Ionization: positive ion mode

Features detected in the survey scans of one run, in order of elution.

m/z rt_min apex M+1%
140.963 15.68 1.8e1 -
608.608 15.69 3.2e1 -
142.994 15.69 2.3e1 -
676.684 15.69 1.6e1 -
589.553 15.69 1.4e1 -
663.636 15.69 1.3e1 -
604.576 15.69 3.4e1 -
596.600 15.69 2.7e1 -
165.994 15.69 2.2e1 -
628.582 15.69 1.7e1 -
714.688 15.69 1.2e1 -
703.668 15.69 9.1e0 -
622.622 15.70 3.5e1 -
610.626 15.70 2.9e1 -
588.535 15.70 2.7e1 -
715.184 15.70 2.3e1 -
577.558 15.70 2.1e1 -
138.981 15.70 1.9e1 -
518.478 15.70 1.7e1 -
635.604 15.70 1.7e1 -
480.459 15.70 8.1e0 -
689.662 15.71 1.1e1 -
632.606 15.72 3.4e1 -
115.965 15.72 2.6e1 -
652.658 15.72 2.3e1 -
114.015 15.72 1.5e1 -
528.546 15.72 1.5e1 -
698.650 15.72 1.3e1 -
536.513 15.73 3.8e1 -
841.509 15.73 3.7e1 -
607.589 15.73 2.5e1 -
541.552 15.73 1.6e1 -
649.646 15.73 1.5e1 -
570.472 15.73 1.4e1 -
597.619 15.73 1.2e1 -
707.497 15.73 1.0e1 -
568.584 15.74 3.4e1 -
616.565 15.74 2.6e1 -
560.520 15.74 2.3e1 -
520.483 15.74 2.3e1 -
586.537 15.74 2.2e1 -
101.008 15.74 2.1e1 -
549.502 15.74 1.9e1 -
100.953 15.74 1.1e1 -
105.957 15.74 9.1e0 -
715.703 15.74 6.1e0 -
186.980 15.75 3.4e1 -
555.565 15.75 2.5e1 -
551.538 15.75 2.1e1 -
656.613 15.75 1.5e1 -
521.479 15.75 1.4e1 -
588.552 15.75 2.5e1 -
682.606 15.75 1.2e1 -
636.625 15.76 3.5e1 46
577.539 15.76 3.0e1 -
508.490 15.76 2.3e1 -
453.771 15.76 1.6e1 -
443.330 15.76 1.1e1 -
117.956 15.76 8.1e0 -
182.191 15.77 2.1e1 -
525.526 15.77 1.7e1 -
167.985 15.77 7.1e0 -
245.882 15.78 3.8e1 -
498.493 15.78 2.5e1 -
645.607 15.78 2.2e1 -
572.509 15.78 1.6e1 -
273.161 15.78 1.6e1 -
687.653 15.78 1.2e1 -
526.529 15.79 3.0e1 28
354.196 15.79 1.7e1 -
523.498 15.79 1.6e1 -
625.647 15.79 1.6e1 -
157.084 15.79 1.4e1 -
649.631 15.80 1.7e1 -
244.887 15.80 1.6e1 -
663.458 15.80 1.2e1 -
149.027 15.80 1.0e1 -
137.969 15.80 8.1e0 -
618.592 15.80 4.1e1 -
646.625 15.80 3.4e1 -
581.584 15.80 2.7e1 -
668.619 15.80 2.1e1 -
539.537 15.80 2.0e1 -
582.592 15.81 3.9e1 -
397.215 15.81 3.1e1 -
704.688 15.81 1.7e1 -
301.150 15.81 1.6e1 -
548.516 15.82 3.7e1 -
520.487 15.82 2.9e1 -
560.509 15.82 2.2e1 -
494.818 15.82 1.2e1 -
688.668 15.83 1.8e1 -
541.547 15.83 1.7e1 -
101.505 15.83 1.6e1 -
507.263 15.83 1.3e1 -
484.395 15.83 4.1e0 -
927.237 15.84 2.6e1 -
102.127 15.84 2.6e1 -
147.942 15.84 1.2e1 -
105.953 15.84 9.1e0 -
536.509 15.85 4.2e1 -
540.553 15.85 3.1e1 -
579.564 15.85 2.8e1 -
510.505 15.85 2.8e1 -
630.599 15.85 2.6e1 -
663.655 15.85 2.0e1 -
716.675 15.85 1.7e1 -
585.511 15.85 1.4e1 -
407.319 15.85 9.1e0 -
622.629 15.86 3.9e1 -
223.989 15.86 3.6e1 -
562.530 15.86 3.6e1 -
591.561 15.86 2.5e1 -
661.642 15.86 1.9e1 -
101.011 15.86 1.8e1 -
149.022 15.86 1.4e1 -
158.973 15.86 9.2e0 -
100.071 15.86 8.3e0 -
698.659 15.86 5.1e0 -
617.593 15.87 2.8e1 -
551.530 15.87 2.6e1 -
245.878 15.87 2.6e1 -
546.498 15.87 2.2e1 -
716.213 15.87 1.3e1 -
113.967 15.87 1.1e1 -
574.531 15.88 3.1e1 -
565.548 15.88 2.7e1 -
339.342 15.88 2.4e1 -
567.570 15.88 2.3e1 -
453.787 15.88 1.4e1 -
686.636 15.88 1.4e1 -
138.981 15.88 1.1e1 -
112.084 15.88 9.4e0 -
644.606 15.89 2.1e1 -
496.483 15.89 1.9e1 -
110.019 15.89 1.9e1 -
559.493 15.89 1.2e1 -
577.544 15.90 2.5e1 -
569.582 15.90 1.4e1 -
250.187 15.90 1.3e1 -
112.098 15.90 8.9e0 -
146.984 15.91 3.7e1 -
649.642 15.91 2.0e1 -
493.465 15.91 1.2e1 -
545.461 15.91 8.3e0 -
596.603 15.91 3.0e1 -
660.638 15.91 2.7e1 -
498.497 15.91 2.1e1 -
572.520 15.91 1.8e1 -
628.568 15.91 1.7e1 -
500.524 15.91 6.1e0 -
616.580 15.92 3.0e1 -
522.488 15.92 2.9e1 -
678.687 15.92 2.3e1 -
142.989 15.92 1.7e1 -
165.994 15.92 1.4e1 -
732.706 15.92 1.2e1 -
137.966 15.92 7.5e0 -
715.192 15.93 2.2e1 -
679.680 15.93 1.7e1 -
928.229 15.93 1.7e1 -
556.578 15.93 1.6e1 -
558.504 15.93 1.4e1 -
708.721 15.93 1.0e1 -
568.575 15.94 4.1e1 -
662.657 15.94 3.0e1 -
284.912 15.94 2.8e1 -
145.956 15.94 2.5e1 -
595.599 15.94 2.0e1 -
689.657 15.94 1.2e1 -
646.622 15.95 2.8e1 -
605.595 15.95 2.3e1 -
102.126 15.95 2.1e1 -
498.509 15.95 1.8e1 -
663.439 15.95 9.1e0 -
495.466 15.95 9.1e0 -
582.599 15.96 3.6e1 -
540.548 15.96 3.4e1 -
113.015 15.96 3.3e1 -
534.501 15.96 2.6e1 -
692.696 15.96 1.3e1 -
110.022 15.96 1.2e1 -
406.327 15.96 2.7e1 -
525.518 15.96 1.8e1 -
561.508 15.96 1.4e1 -
464.404 15.96 9.1e0 -
554.564 15.97 3.8e1 -
593.579 15.97 3.0e1 -
556.567 15.97 1.9e1 -
620.602 15.98 3.7e1 -
522.506 15.98 3.6e1 -
581.572 15.98 3.1e1 -
674.652 15.98 2.3e1 -
625.652 15.98 2.0e1 -
686.638 15.98 1.9e1 -
115.967 15.98 1.7e1 -
928.243 15.98 1.5e1 -
532.487 15.98 1.5e1 -
633.616 15.99 2.0e1 -
570.469 15.99 1.7e1 -
217.114 15.99 1.7e1 -
670.643 15.99 1.5e1 -
115.962 15.99 1.4e1 -
509.492 16.00 1.3e1 -
511.495 16.00 1.1e1 -
657.611 16.00 1.1e1 -
618.596 16.01 4.1e1 -
576.554 16.01 4.1e1 -
540.558 16.01 2.5e1 -
182.190 16.01 2.3e1 -
685.636 16.01 2.2e1 -
604.579 16.02 4.1e1 -
524.509 16.02 3.1e1 -
695.716 16.02 7.8e0 -
562.530 16.02 3.1e1 -
367.279 16.02 2.1e1 -
157.086 16.02 1.7e1 -
630.594 16.03 2.6e1 -
650.654 16.04 2.7e1 -
100.082 16.04 9.8e0 -
752.611 16.04 5.1e0 -
526.527 16.05 3.0e1 -
638.647 16.05 3.0e1 -
273.168 16.05 2.2e1 -
112.087 16.05 1.7e1 -
598.625 16.05 1.4e1 -
494.815 16.05 1.2e1 -
548.520 16.06 3.0e1 -
619.605 16.06 2.9e1 -
546.497 16.06 2.5e1 -
600.551 16.06 2.0e1 -
520.481 16.06 1.9e1 -
555.550 16.06 1.5e1 -
115.972 16.06 1.3e1 -
105.953 16.06 9.1e0 -
644.598 16.07 2.3e1 -
657.626 16.07 9.1e0 -
664.674 16.07 2.5e1 -
678.685 16.07 2.1e1 -
182.187 16.07 2.0e1 -
663.656 16.07 1.7e1 -
653.683 16.07 1.7e1 -
642.586 16.07 1.6e1 -
599.529 16.07 1.3e1 -
146.983 16.08 3.5e1 -
145.958 16.08 2.8e1 -
522.497 16.08 2.4e1 -
537.507 16.08 2.1e1 -
612.550 16.08 2.1e1 -
101.008 16.08 9.8e0 -
550.526 16.09 3.9e1 -
141.959 16.09 2.6e1 -
603.560 16.09 2.5e1 -
563.518 16.09 2.2e1 -
103.958 16.09 2.2e1 -
586.535 16.09 2.0e1 -
149.935 16.09 1.5e1 -
170.095 16.09 1.3e1 -
509.473 16.09 1.3e1 -
406.326 16.10 3.0e1 -
593.577 16.10 2.6e1 -
577.552 16.10 2.4e1 -
589.545 16.10 2.2e1 -
716.188 16.10 1.5e1 -
521.482 16.10 1.3e1 -
188.953 16.10 4.1e0 -
634.625 16.11 3.8e1 -
636.644 16.11 3.6e1 -
646.616 16.11 3.0e1 -
512.516 16.11 2.5e1 -
523.501 16.11 1.9e1 -
110.020 16.11 1.2e1 -
185.117 16.11 1.0e1 -
525.512 16.12 1.8e1 -
147.933 16.12 1.4e1 -
563.532 16.13 2.5e1 -
740.688 16.13 8.1e0 -
498.498 16.13 2.1e1 -
532.483 16.14 1.8e1 -
670.629 16.14 1.6e1 -
714.685 16.14 1.2e1 -
113.961 16.14 6.1e0 -
188.953 16.14 4.1e0 -
547.503 16.15 1.3e1 -
604.572 16.16 3.9e1 -
590.568 16.16 3.3e1 -
649.616 16.16 2.2e1 -
569.575 16.16 1.9e1 -
224.998 16.16 6.1e0 -
582.596 16.17 4.2e1 -
554.567 16.17 3.6e1 -
140.998 16.17 2.3e1 -
647.616 16.17 2.0e1 -
339.338 16.17 1.9e1 -
113.014 16.17 1.6e1 -
112.518 16.17 1.5e1 -
486.511 16.17 9.1e0 -
603.561 16.18 2.9e1 -
508.485 16.18 2.0e1 -
101.507 16.18 1.4e1 -
171.151 16.18 1.1e1 -
243.890 16.18 3.6e1 -
648.633 16.18 3.5e1 -
406.328 16.18 3.4e1 -
534.495 16.18 2.3e1 -
145.953 16.18 1.8e1 -
528.538 16.18 1.6e1 -
587.513 16.18 1.4e1 -
140.961 16.18 1.0e1 -
610.624 16.19 3.4e1 47
634.637 16.19 2.9e1 -
103.959 16.19 2.3e1 -
186.982 16.19 2.0e1 -
531.385 16.19 1.1e1 -
393.306 16.19 1.1e1 -
114.016 16.19 9.1e0 -
538.531 16.20 4.0e1 -
624.628 16.20 3.8e1 -
650.639 16.20 3.3e1 -
658.629 16.20 2.3e1 -
575.540 16.20 1.5e1 -
573.514 16.20 1.3e1 -
676.672 16.21 2.6e1 -
522.505 16.21 2.6e1 -
555.557 16.21 1.8e1 -
224.986 16.21 9.1e0 -
562.530 16.22 4.2e1 -
608.615 16.22 3.8e1 -
617.581 16.22 1.7e1 -
105.953 16.22 1.4e1 -
596.618 16.23 3.7e1 -
111.523 16.23 2.7e1 -
927.237 16.23 2.2e1 -
702.686 16.23 1.4e1 -
124.086 16.23 1.4e1 -
641.585 16.23 1.3e1 -
517.454 16.23 1.1e1 -
244.883 16.23 5.1e0 -
632.617 16.24 3.1e1 -
652.664 16.24 2.3e1 -
704.685 16.24 1.7e1 -
528.538 16.24 1.6e1 -
157.079 16.24 1.4e1 -
143.962 16.24 4.0e1 -
554.549 16.24 3.6e1 -
576.547 16.24 3.6e1 -
182.190 16.24 2.4e1 -
510.480 16.24 2.1e1 -
615.557 16.24 1.9e1 -
634.629 16.25 3.5e1 -
638.653 16.25 2.8e1 -
569.574 16.25 2.2e1 -
215.128 16.25 1.7e1 -
113.018 16.25 1.5e1 -
718.690 16.25 1.3e1 -
245.879 16.25 1.1e1 -
476.425 16.25 5.1e0 -
112.519 16.26 2.1e1 -
619.601 16.26 1.9e1 -
561.512 16.26 1.7e1 -
572.524 16.26 1.4e1 -
714.707 16.26 9.1e0 -
273.165 16.28 2.9e1 -
551.526 16.28 2.4e1 -
100.010 16.28 1.4e1 -
608.603 16.29 4.2e1 -
564.538 16.29 3.7e1 -
616.573 16.29 3.4e1 -
243.889 16.29 3.0e1 -
662.660 16.29 2.4e1 -
548.521 16.29 2.4e1 -
563.524 16.29 2.4e1 -
546.511 16.29 1.8e1 -
399.305 16.29 1.5e1 -
639.532 16.29 1.0e1 -
100.078 16.29 9.9e0 -
279.156 16.29 7.1e0 -
406.338 16.30 2.6e1 -
650.653 16.30 2.4e1 -
600.535 16.30 1.7e1 -
601.561 16.30 1.4e1 -
647.604 16.31 2.0e1 -
560.510 16.31 1.9e1 -
149.024 16.31 1.4e1 -
110.021 16.31 1.3e1 -
257.146 16.31 1.2e1 -
588.541 16.32 2.6e1 -
186.983 16.32 1.9e1 -
672.641 16.32 1.7e1 -
391.294 16.32 1.6e1 -
493.451 16.32 8.1e0 -
646.629 16.33 2.4e1 -
577.534 16.33 2.0e1 -
521.480 16.33 1.5e1 -
590.558 16.34 3.8e1 -
562.524 16.34 3.0e1 -
149.937 16.34 1.5e1 -
501.385 16.34 1.0e1 -
100.011 16.34 9.1e0 -
624.658 16.35 3.7e1 -
